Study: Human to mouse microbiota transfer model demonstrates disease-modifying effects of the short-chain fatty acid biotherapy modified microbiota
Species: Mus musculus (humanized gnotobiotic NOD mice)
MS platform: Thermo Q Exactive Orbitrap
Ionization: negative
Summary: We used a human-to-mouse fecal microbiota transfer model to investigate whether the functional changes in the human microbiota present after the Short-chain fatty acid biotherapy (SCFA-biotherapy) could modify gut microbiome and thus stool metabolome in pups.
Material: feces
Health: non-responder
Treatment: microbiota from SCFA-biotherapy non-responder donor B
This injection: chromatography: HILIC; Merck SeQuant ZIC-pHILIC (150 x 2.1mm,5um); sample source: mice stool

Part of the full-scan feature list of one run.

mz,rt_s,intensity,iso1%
665.2135,1029,1.6e6,26
90.9711,1029,1.6e6,-
375.1149,1029,7.4e5,-
299.0286,1029,5.4e5,-
695.2348,1029,5.1e5,-
419.1774,1029,4.4e5,-
130.0325,1029,4.1e5,-
267.0166,1029,3.2e5,-
739.4966,1029,3.0e5,-
158.0694,1030,4.1e5,-
131.0823,1030,3.2e5,-
322.0773,1031,1.5e6,15
291.1557,1031,7.7e5,-
741.4972,1031,2.8e5,-
400.1461,1032,6.0e5,-
259.0228,1032,3.0e5,-
333.1413,1034,9.5e5,-
438.1249,1034,5.7e5,-
191.0194,1034,3.7e5,-
304.0783,1034,3.6e5,-
452.1944,1034,3.5e5,-
388.1827,1035,4.0e5,-
797.2546,1035,3.1e5,-
389.1670,1036,9.7e5,-
317.1853,1036,5.6e5,-
325.1068,1036,5.0e5,-
380.0767,1036,3.8e5,-
451.1906,1037,1.6e6,-
348.1050,1038,4.1e5,-
260.0774,1038,3.2e5,-
449.1882,1039,3.0e5,-
423.1983,1041,5.2e5,-
345.1081,1041,5.0e5,-
827.2663,1042,6.4e5,-
276.0722,1042,5.7e5,13
329.1328,1042,2.8e5,-
226.0354,1043,4.6e5,-
275.1360,1044,1.1e6,12
289.1400,1044,4.4e5,-
179.0559,1045,2.3e6,8
351.0974,1045,5.1e5,-
398.1922,1045,4.7e5,-
740.4930,1045,4.4e5,-
359.1191,1046,5.5e5,18
411.1073,1047,7.4e5,17
251.1398,1047,5.3e5,19
276.1199,1047,3.0e5,-
420.1551,1048,2.0e6,19
190.0505,1049,5.3e5,16
297.1198,1050,2.9e5,-
278.0449,1051,3.5e5,-
989.3186,1052,2.7e5,-
275.0884,1057,8.7e5,13
456.1355,1058,5.6e5,19
436.1931,1058,4.9e5,17
548.1723,1058,3.0e5,33
241.0592,1060,4.5e5,-
351.0384,1060,2.9e5,15
261.0726,1061,6.5e5,11
319.1620,1062,1.9e6,16
225.0854,1062,7.3e5,-
323.1455,1062,3.3e5,15
331.0786,1063,3.0e5,-
233.1140,1064,2.6e6,10
213.0072,1064,7.3e5,8
295.0488,1064,5.0e5,-
251.0228,1064,4.4e5,-
305.0334,1065,1.5e6,14
333.1412,1065,6.4e5,13
372.1045,1066,5.8e5,-
422.1777,1066,3.1e5,17
241.0117,1069,1.6e6,-
534.1568,1069,3.2e5,28
377.1673,1071,6.1e5,19
260.1248,1071,3.0e5,-
454.2049,1072,3.1e6,22
305.1466,1072,3.6e5,16
358.0891,1073,3.2e5,19
246.0616,1074,9.4e5,9
369.0671,1075,3.7e5,-
379.0924,1076,9.1e5,14
178.9654,1079,8.7e5,4
152.9861,1080,4.0e5,-
349.1610,1081,3.2e5,16
249.0041,1081,2.9e5,-
274.0566,1082,1.4e6,11
379.1716,1082,3.3e5,21
380.0761,1085,4.6e5,22
480.2019,1086,4.5e5,-
479.1986,1089,2.0e6,-
243.0177,1090,1.1e6,8
225.0072,1090,9.7e5,7
90.9712,1093,1.9e6,-
359.1240,1093,4.7e5,-
96.9599,1094,1.1e6,-
381.1079,1095,1.1e6,16
90.9712,1099,1.9e6,-
244.1663,1102,8.7e5,-
357.1398,1102,8.7e5,14
168.9810,1102,8.6e5,4
241.0021,1103,6.3e5,-
253.0020,1106,5.8e5,10
515.3270,1107,3.8e5,-
244.0459,1108,5.3e5,-
189.0402,1108,2.6e5,-
262.0565,1109,5.1e5,12
90.9712,1115,1.9e6,-
358.0892,1118,2.7e5,-
173.0089,1119,7.7e5,9
281.0307,1119,5.9e5,14
268.0459,1119,2.7e5,-
279.0176,1121,1.0e6,-
182.9966,1122,5.4e5,-
88.9878,1122,5.1e5,-
198.9915,1122,2.7e5,-
220.9759,1124,4.9e5,-
260.0407,1124,4.6e5,14
158.9343,1124,3.9e5,-
301.0231,1124,3.7e5,-
390.1149,1125,3.6e5,16
175.0245,1126,1.2e6,7
194.9272,1126,7.8e5,-
285.0281,1126,7.1e5,-
216.9090,1126,5.7e5,-
424.1502,1126,3.2e5,-
98.9557,1127,5.1e5,-
234.9915,1127,3.3e5,-
208.9758,1127,2.9e5,15
118.9418,1128,1.9e6,-
152.9174,1128,6.5e5,-
96.9694,1128,6.1e5,-
136.9398,1128,4.1e5,-
376.0991,1129,3.0e5,-
264.0180,1130,4.1e5,-
355.0335,1130,4.0e5,15
138.9705,1143,8.6e5,-
90.9712,1144,1.9e6,-
349.1611,1146,1.2e6,17
317.0510,1147,5.6e5,17
96.9695,1149,5.7e5,-
259.0126,1151,4.0e5,8
381.1079,1153,9.7e5,16
210.9915,1157,1.2e6,7
295.0489,1158,3.3e5,-
261.0072,1163,5.7e5,13
254.0126,1166,8.1e5,12
317.1462,1171,5.2e5,-
168.9810,1176,1.8e6,3
302.0514,1182,1.0e6,14
397.1027,1184,2.9e5,15
298.0235,1190,3.3e5,10
313.1554,1198,5.2e5,21
514.3238,1202,1.5e6,-
488.3080,1202,3.4e5,-
288.0357,1206,4.5e5,11
740.4928,1207,4.3e5,-
96.9599,1208,1.4e6,-
239.1012,1214,3.0e5,-
713.4727,1215,3.4e5,50
145.0976,1216,4.3e5,-
261.0071,1217,1.4e6,11
487.3048,1217,1.2e6,-
515.3269,1217,4.3e5,20
489.3022,1217,3.9e5,-
231.9918,1221,3.4e5,-
334.0347,1230,3.4e5,15
397.1026,1233,8.1e5,-
338.1717,1234,2.8e5,-
96.9599,1237,1.3e6,-
197.0089,1244,1.2e6,9
399.2355,1246,4.5e5,21
201.1354,1250,3.0e5,-
355.2093,1251,9.1e5,17
245.0122,1251,8.0e5,11
344.1820,1252,5.3e5,20
351.2032,1257,3.9e5,19
429.2463,1257,3.3e5,23
381.2130,1258,4.1e5,21
467.2233,1262,3.9e5,21
222.1165,1263,2.9e5,24
96.9599,1264,1.2e6,-
326.1716,1264,7.9e5,16
427.2301,1264,4.7e5,21
327.2032,1265,9.8e5,16
398.1924,1265,5.1e5,25
416.2030,1267,6.3e5,26
229.1189,1269,3.1e5,14
145.0976,1269,2.7e5,-
360.1764,1271,4.0e5,18
161.0929,1278,6.6e5,8
330.1666,1279,3.2e5,15
342.1663,1282,2.1e6,18
435.2087,1282,3.8e5,22
237.1241,1282,4.3e5,15
96.9599,1283,1.0e6,-
131.0823,1286,8.1e5,5
134.9610,1288,5.2e5,-
287.1357,1290,4.1e5,13
227.1146,1292,6.1e5,9
299.1359,1293,3.0e5,16
